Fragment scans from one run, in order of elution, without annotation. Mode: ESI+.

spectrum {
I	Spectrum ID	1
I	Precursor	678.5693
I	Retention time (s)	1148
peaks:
537.5338|1.00
538.5357|0.23
287.1752|0.22
591.3321|0.18
109.1109|0.09
173.0978|0.08
299.2806|0.08
635.3239|0.07
539.5392|0.07
367.2321|0.07
313.3047|0.07
137.1428|0.07
383.2388|0.07
589.2992|0.05
239.2626|0.05
288.1803|0.05
115.0850|0.05
243.2612|0.05
}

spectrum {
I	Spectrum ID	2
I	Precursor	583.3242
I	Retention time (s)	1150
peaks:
583.3232|1.00
558.0727|0.12
161.0831|0.07
423.2286|0.06
565.3589|0.05
414.0053|0.04
121.1106|0.04
195.1332|0.04
419.1805|0.04
229.1888|0.04
252.1111|0.04
267.1428|0.04
309.2255|0.04
175.1091|0.04
339.0389|0.04
512.6950|0.04
537.2953|0.04
210.0870|0.04
}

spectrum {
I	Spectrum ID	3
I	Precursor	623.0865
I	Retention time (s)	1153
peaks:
623.0850|1.00
540.0539|0.92
478.0314|0.35
558.0655|0.34
476.0318|0.24
456.0261|0.22
394.0054|0.18
414.0151|0.17
416.0085|0.13
541.0551|0.12
331.9833|0.11
289.9684|0.10
351.9916|0.09
458.0205|0.07
290.9539|0.06
287.9749|0.06
373.9952|0.05
559.0665|0.05
}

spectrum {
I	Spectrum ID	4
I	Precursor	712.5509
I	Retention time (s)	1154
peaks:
575.5518|1.00
164.0206|0.29
571.5159|0.27
549.5319|0.24
550.5317|0.22
712.5555|0.20
669.5052|0.20
572.5219|0.13
237.2394|0.11
551.5566|0.08
120.9753|0.07
291.1730|0.07
154.8226|0.06
163.1630|0.06
397.2008|0.06
121.1119|0.06
166.0211|0.05
109.1134|0.05
}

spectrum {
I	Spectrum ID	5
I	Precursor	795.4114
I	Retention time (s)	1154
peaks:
795.4074|1.00
705.4144|0.07
577.6716|0.04
256.2853|0.04
499.2792|0.04
735.5270|0.04
257.0014|0.04
399.3450|0.04
660.4000|0.04
227.2315|0.04
472.2608|0.03
319.0616|0.03
356.1680|0.03
749.3840|0.03
423.3357|0.03
135.1259|0.03
625.2353|0.03
333.2538|0.03
}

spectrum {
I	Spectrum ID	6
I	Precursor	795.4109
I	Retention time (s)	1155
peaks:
795.4080|1.00
734.5261|0.11
293.1949|0.10
323.1870|0.09
587.6889|0.09
749.4049|0.07
459.0525|0.07
793.5076|0.07
124.0577|0.06
472.1626|0.06
478.0462|0.06
287.1765|0.06
346.1582|0.06
374.2218|0.06
339.3286|0.06
453.3335|0.06
722.5328|0.06
309.1316|0.06
}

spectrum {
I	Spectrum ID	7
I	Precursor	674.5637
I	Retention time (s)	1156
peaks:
537.5298|1.00
535.5343|0.15
117.0969|0.12
120.9719|0.11
240.1132|0.08
181.0426|0.08
317.1980|0.08
390.3006|0.08
287.1732|0.08
312.3818|0.08
314.1018|0.07
599.3073|0.07
268.2912|0.07
191.1143|0.07
314.1548|0.07
343.2591|0.07
239.2466|0.07
260.1782|0.07
}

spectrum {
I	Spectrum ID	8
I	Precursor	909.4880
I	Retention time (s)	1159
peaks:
909.4873|1.00
634.5188|0.10
795.3784|0.08
132.0738|0.08
135.0466|0.06
269.1345|0.06
377.3283|0.06
853.7584|0.06
478.2567|0.06
123.0478|0.06
250.0687|0.06
261.0695|0.06
183.0948|0.06
233.1046|0.05
333.0599|0.05
345.2504|0.05
820.4214|0.05
199.1907|0.05
}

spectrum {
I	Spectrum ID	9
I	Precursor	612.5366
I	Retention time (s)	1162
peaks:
322.2668|1.00
340.2760|0.71
358.2842|0.21
132.0746|0.20
209.2108|0.19
358.3413|0.17
323.2837|0.13
135.1254|0.11
376.3066|0.10
121.1126|0.10
341.2794|0.10
114.0611|0.08
158.0584|0.08
97.1078|0.08
342.2814|0.08
191.1937|0.07
609.3210|0.07
230.9473|0.07
}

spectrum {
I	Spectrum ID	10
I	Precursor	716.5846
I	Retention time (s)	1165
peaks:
575.5535|1.00
576.5557|0.45
577.5703|0.19
164.0206|0.10
265.2700|0.08
578.5687|0.08
550.5427|0.07
237.2412|0.06
123.1265|0.06
109.1116|0.05
135.1272|0.05
280.2899|0.05
97.1093|0.04
573.5280|0.04
713.5439|0.04
137.1454|0.04
575.4784|0.04
121.1089|0.03
}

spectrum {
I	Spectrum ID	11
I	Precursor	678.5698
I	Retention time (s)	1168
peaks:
537.5368|1.00
538.5398|0.40
299.2874|0.12
109.1115|0.10
535.5133|0.09
365.1656|0.07
239.2565|0.06
287.1721|0.06
539.5618|0.06
268.2946|0.05
663.5167|0.05
209.1397|0.05
225.2398|0.05
137.1408|0.05
315.3019|0.04
551.3835|0.04
535.4506|0.04
133.0545|0.04
}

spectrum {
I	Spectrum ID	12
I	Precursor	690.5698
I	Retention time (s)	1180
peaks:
549.5363|1.00
550.5430|0.36
551.5477|0.14
237.2419|0.10
280.2874|0.09
239.2562|0.05
240.2628|0.05
547.5207|0.04
219.2302|0.04
135.1300|0.04
313.3012|0.04
311.2874|0.04
137.1424|0.04
221.2426|0.03
312.2888|0.03
123.1263|0.02
238.2476|0.02
95.0991|0.02
}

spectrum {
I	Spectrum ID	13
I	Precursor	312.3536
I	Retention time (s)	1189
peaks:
312.3564|1.00
102.0992|0.13
97.0750|0.11
267.1774|0.08
209.1325|0.07
132.1442|0.07
103.0234|0.06
268.1701|0.05
127.0062|0.05
223.1295|0.05
258.0692|0.04
189.1266|0.04
282.1960|0.04
211.1755|0.04
242.2656|0.04
211.1349|0.04
263.0465|0.04
275.2216|0.04
}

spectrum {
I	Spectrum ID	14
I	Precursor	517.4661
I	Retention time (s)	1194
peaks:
517.4706|1.00
175.0262|0.11
515.4145|0.10
515.3018|0.08
180.1222|0.08
238.1509|0.08
304.0790|0.08
515.5432|0.08
102.0710|0.08
317.2083|0.07
217.1364|0.07
178.1362|0.07
242.0831|0.07
211.2007|0.07
135.1158|0.07
208.1981|0.07
338.4050|0.06
177.0579|0.06
}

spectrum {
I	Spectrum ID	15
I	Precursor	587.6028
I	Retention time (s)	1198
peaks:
587.5995|1.00
250.1980|0.14
250.1447|0.12
213.0636|0.11
251.1569|0.10
585.3347|0.10
164.9384|0.09
257.1639|0.09
171.0172|0.08
477.2104|0.08
313.3126|0.08
180.0986|0.08
135.0132|0.07
253.1272|0.07
265.1274|0.07
349.0450|0.07
585.5217|0.07
282.0118|0.07
}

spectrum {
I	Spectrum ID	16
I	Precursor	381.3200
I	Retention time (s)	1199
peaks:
381.3205|1.00
336.2517|0.81
291.1957|0.61
234.1315|0.53
225.1817|0.23
292.1978|0.20
337.2610|0.19
322.2498|0.16
235.1676|0.13
236.1474|0.12
112.0853|0.12
279.1902|0.12
339.4166|0.10
343.2477|0.10
265.1747|0.09
263.1569|0.09
145.1454|0.08
206.1419|0.08
}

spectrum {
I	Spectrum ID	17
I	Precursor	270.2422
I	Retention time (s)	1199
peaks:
225.1812|1.00
168.1187|0.27
140.1167|0.19
270.2438|0.18
207.1618|0.15
126.1024|0.10
179.1333|0.10
226.1740|0.09
180.9985|0.09
205.1492|0.08
138.1132|0.08
180.1496|0.08
169.0962|0.07
139.1102|0.07
150.1095|0.07
195.1467|0.07
201.1510|0.07
212.1559|0.06
}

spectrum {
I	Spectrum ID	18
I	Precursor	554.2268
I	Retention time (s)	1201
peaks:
299.0881|1.00
225.0637|0.83
355.1010|0.80
356.1021|0.63
223.0837|0.61
300.0846|0.53
285.0336|0.41
551.6730|0.31
281.0830|0.30
301.0936|0.23
371.1390|0.23
224.0850|0.22
286.0341|0.20
226.0630|0.16
149.0584|0.16
167.0674|0.15
357.0891|0.11
359.0638|0.10
}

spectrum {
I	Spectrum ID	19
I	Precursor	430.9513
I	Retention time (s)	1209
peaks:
158.9766|1.00
226.9730|0.44
429.3487|0.30
428.3428|0.22
227.0066|0.15
244.0926|0.10
387.2302|0.08
131.0173|0.08
176.0950|0.08
215.1164|0.08
182.9797|0.07
255.1772|0.07
285.0444|0.07
249.0921|0.07
205.1158|0.06
371.3175|0.06
235.0428|0.06
332.2281|0.06
}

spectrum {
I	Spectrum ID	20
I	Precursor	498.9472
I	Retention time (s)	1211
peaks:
226.9707|1.00
158.9758|0.86
496.3709|0.09
245.0259|0.08
227.0160|0.08
161.0315|0.08
227.9720|0.07
452.3018|0.07
162.0610|0.07
159.9847|0.07
117.0748|0.07
241.2364|0.06
228.0177|0.06
301.0361|0.06
251.0558|0.05
255.1233|0.05
355.0815|0.05
218.0913|0.05
}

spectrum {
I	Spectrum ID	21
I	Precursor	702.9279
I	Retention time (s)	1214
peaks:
226.9718|1.00
158.9763|0.21
362.9593|0.16
430.9540|0.05
563.5513|0.05
294.9667|0.04
227.9758|0.03
564.5450|0.03
228.9790|0.02
}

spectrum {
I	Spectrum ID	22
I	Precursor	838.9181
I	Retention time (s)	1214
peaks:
226.9726|1.00
430.9500|0.39
362.9588|0.36
158.9777|0.12
498.9495|0.09
294.9673|0.07
377.2772|0.03
363.9671|0.03
227.9707|0.03
432.9541|0.02
251.0534|0.02
513.2812|0.02
420.9251|0.02
566.9349|0.02
431.9403|0.02
}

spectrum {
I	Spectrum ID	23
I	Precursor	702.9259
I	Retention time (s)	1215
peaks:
226.9710|1.00
158.9785|0.18
362.9644|0.12
430.9488|0.04
227.9678|0.03
294.9636|0.03
}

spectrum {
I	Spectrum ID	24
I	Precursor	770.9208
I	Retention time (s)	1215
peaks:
226.9721|1.00
362.9597|0.27
158.9795|0.21
430.9539|0.14
294.9658|0.06
363.9669|0.04
}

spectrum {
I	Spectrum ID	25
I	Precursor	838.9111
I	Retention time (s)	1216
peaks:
226.9725|1.00
362.9617|0.45
430.9523|0.39
294.9649|0.15
498.9511|0.11
227.9737|0.10
158.9783|0.09
363.9625|0.06
432.9557|0.05
431.9707|0.03
566.9307|0.03
634.9422|0.03
500.9519|0.03
377.2849|0.02
292.9943|0.02
}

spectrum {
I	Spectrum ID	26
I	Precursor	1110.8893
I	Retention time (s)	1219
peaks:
430.9553|1.00
226.9707|0.66
498.9477|0.49
702.9167|0.48
566.9470|0.43
362.9549|0.38
634.9459|0.27
770.9176|0.21
838.9271|0.14
294.9678|0.11
431.9636|0.07
499.9484|0.07
158.9779|0.06
566.8868|0.06
500.9578|0.05
363.9684|0.05
636.9368|0.05
703.8907|0.05
}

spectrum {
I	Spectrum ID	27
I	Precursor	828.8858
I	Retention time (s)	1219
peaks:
226.9707|1.00
216.9420|0.42
420.9310|0.23
352.9285|0.22
362.9515|0.21
218.9387|0.11
158.9819|0.10
294.9659|0.09
430.9267|0.08
490.9264|0.07
354.9177|0.07
498.9373|0.07
200.9769|0.07
430.9586|0.06
227.9784|0.06
227.0292|0.05
409.2007|0.05
349.0119|0.05
}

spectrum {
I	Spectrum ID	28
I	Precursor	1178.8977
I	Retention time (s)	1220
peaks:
226.9714|1.00
430.9552|0.70
566.9410|0.49
702.9316|0.42
770.9266|0.41
498.9457|0.34
634.9409|0.26
362.9672|0.20
839.9071|0.16
242.9454|0.15
294.9632|0.14
431.9593|0.14
838.8870|0.14
838.9188|0.14
513.2752|0.12
378.9587|0.12
499.9545|0.09
703.9448|0.08
}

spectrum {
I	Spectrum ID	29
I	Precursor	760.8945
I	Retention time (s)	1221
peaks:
226.9719|1.00
158.9788|0.43
216.9461|0.36
362.9665|0.24
352.9332|0.15
422.9239|0.12
420.9256|0.12
101.0825|0.11
218.9400|0.07
556.8997|0.07
217.9393|0.07
310.9401|0.06
758.6133|0.05
353.0614|0.05
358.3698|0.05
421.9218|0.05
430.9489|0.05
131.0208|0.05
}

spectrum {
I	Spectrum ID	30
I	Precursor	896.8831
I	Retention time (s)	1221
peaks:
226.9731|1.00
216.9430|0.36
430.9483|0.36
420.9174|0.32
352.9244|0.27
362.9586|0.19
158.9781|0.18
488.9232|0.10
624.9148|0.10
760.5425|0.09
354.9321|0.08
284.9340|0.08
556.9487|0.08
489.0188|0.07
159.0038|0.07
486.9922|0.07
218.9341|0.06
419.0328|0.06
}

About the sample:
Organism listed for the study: Colostethus panamansis
MS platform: maXis
Sample: extract: ethyl acetate; medium: R2A broth; setting: dorsal skin
Study: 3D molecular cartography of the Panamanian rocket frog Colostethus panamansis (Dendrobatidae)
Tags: Colostethus panamansis, 3D molecular cartography, skin-associated bacteria
